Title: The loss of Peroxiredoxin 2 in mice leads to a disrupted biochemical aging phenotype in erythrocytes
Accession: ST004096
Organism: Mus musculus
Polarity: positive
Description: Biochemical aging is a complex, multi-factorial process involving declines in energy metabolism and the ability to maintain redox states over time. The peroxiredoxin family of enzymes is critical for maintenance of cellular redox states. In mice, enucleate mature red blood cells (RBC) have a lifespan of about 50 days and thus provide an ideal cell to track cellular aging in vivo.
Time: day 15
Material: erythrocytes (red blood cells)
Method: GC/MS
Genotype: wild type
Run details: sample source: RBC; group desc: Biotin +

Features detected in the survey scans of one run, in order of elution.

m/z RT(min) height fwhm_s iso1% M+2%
356.2 17.59 6.1e4 3 - -
177.1 17.59 1.3e5 2 - -
267.9 17.59 6.7e4 2 - -
340.1 17.60 1.6e5 1 - -
59.1 17.60 9.9e4 2 - -
503.2 17.60 6.0e4 2 - -
328.1 17.60 8.2e4 2 - -
114.9 17.60 6.3e4 2 - -
415.0 17.61 1.1e5 2 - -
279.3 17.61 1.0e5 2 - -
197.2 17.61 6.1e4 2 - -
149.1 17.61 1.0e5 2 - -
280.5 17.61 1.9e5 3 - -
265.1 17.61 1.4e5 2 - -
266.2 17.61 9.4e4 2 - -
279.8 17.62 8.7e4 3 - -
179.1 17.62 6.5e4 1 - -
71.7 17.62 6.4e4 2 - -
265.8 17.62 6.4e4 2 - -
97.3 17.63 9.5e4 1 - -
176.2 17.63 6.5e4 2 - -
222.1 17.63 7.3e4 1 - -
252.9 17.63 6.5e4 3 - -
177.1 17.64 8.8e4 4 - -
190.2 17.64 9.6e4 2 - -
96.4 17.65 1.6e5 2 - -
131.2 17.65 8.7e4 3 - -
311.3 17.65 6.3e4 1 - -
145.2 17.65 6.2e4 4 - -
102.9 17.65 9.0e4 1 - -
414.6 17.65 7.9e4 2 - -
195.2 17.65 6.5e4 3 - -
204.1 17.66 7.8e4 5 - -
250.1 17.66 7.4e4 1 - -
430.3 17.67 9.4e4 2 - -
203.6 17.67 7.7e4 3 - -
205.9 17.68 2.0e5 1 - -
132.6 17.68 1.4e5 3 - -
220.8 17.68 1.1e5 2 - -
117.0 17.68 7.5e4 3 - -
210.1 17.68 7.4e4 1 - -
77.0 17.68 7.0e4 6 - -
72.2 17.68 1.4e5 3 - -
268.0 17.69 7.0e4 2 - -
401.0 17.69 6.8e4 2 - -
145.2 17.69 6.5e4 1 - -
327.6 17.69 6.0e4 2 - -
295.2 17.70 7.2e4 4 - -
325.1 17.72 1.9e5 2 - -
265.4 17.72 8.4e4 1 - -
399.2 17.72 7.2e4 1 - -
340.5 17.73 1.2e5 2 - -
430.0 17.73 8.0e4 4 - -
96.8 17.73 7.1e4 4 - -
338.9 17.73 6.7e4 2 - -
205.7 17.73 1.4e5 2 - -
203.1 17.73 8.9e4 4 - -
222.2 17.74 7.0e4 1 - -
134.1 17.74 6.8e4 2 - -
210.1 17.74 7.0e4 5 - -
219.1 17.74 6.6e4 2 - -
251.1 17.75 1.0e5 2 - -
204.8 17.75 9.7e4 2 - -
340.0 17.75 8.3e4 3 - -
194.1 17.75 7.2e4 2 - -
78.1 17.75 7.2e4 2 - -
205.1 17.76 1.5e5 4 - -
279.2 17.76 7.9e4 3 - -
268.9 17.76 7.2e4 2 - -
176.8 17.76 8.1e4 3 - -
71.3 17.76 7.3e4 2 - -
221.2 17.76 1.7e5 3 - -
344.2 17.77 7.5e4 1 - -
327.1 17.77 1.4e5 6 - -
356.2 17.77 1.3e5 1 - -
177.2 17.77 1.2e5 5 - -
354.6 17.77 7.3e4 2 - -
280.1 17.78 8.4e4 2 - -
96.5 17.78 1.2e5 2 - -
103.0 17.78 1.2e5 1 - -
146.3 17.78 1.0e5 8 - -
328.0 17.78 8.5e4 3 - -
249.2 17.78 8.7e4 1 - -
95.2 17.78 6.7e4 1 - -
132.2 17.78 6.6e4 5 - -
81.0 17.79 8.7e4 1 - -
416.1 17.79 6.8e4 1 - -
194.1 17.79 6.6e4 1 - -
266.1 17.79 6.4e4 4 - -
222.2 17.80 7.1e4 3 - -
134.1 17.80 6.9e4 2 - -
223.1 17.80 6.3e4 2 - -
279.6 17.80 8.8e4 2 - -
192.8 17.80 1.5e5 2 - -
55.1 17.80 7.4e4 3 - -
131.1 17.82 7.5e4 2 - -
149.0 17.82 7.2e4 4 - -
72.1 17.82 9.4e4 2 - -
431.1 17.82 7.5e4 5 - -
401.1 17.83 6.5e4 2 - -
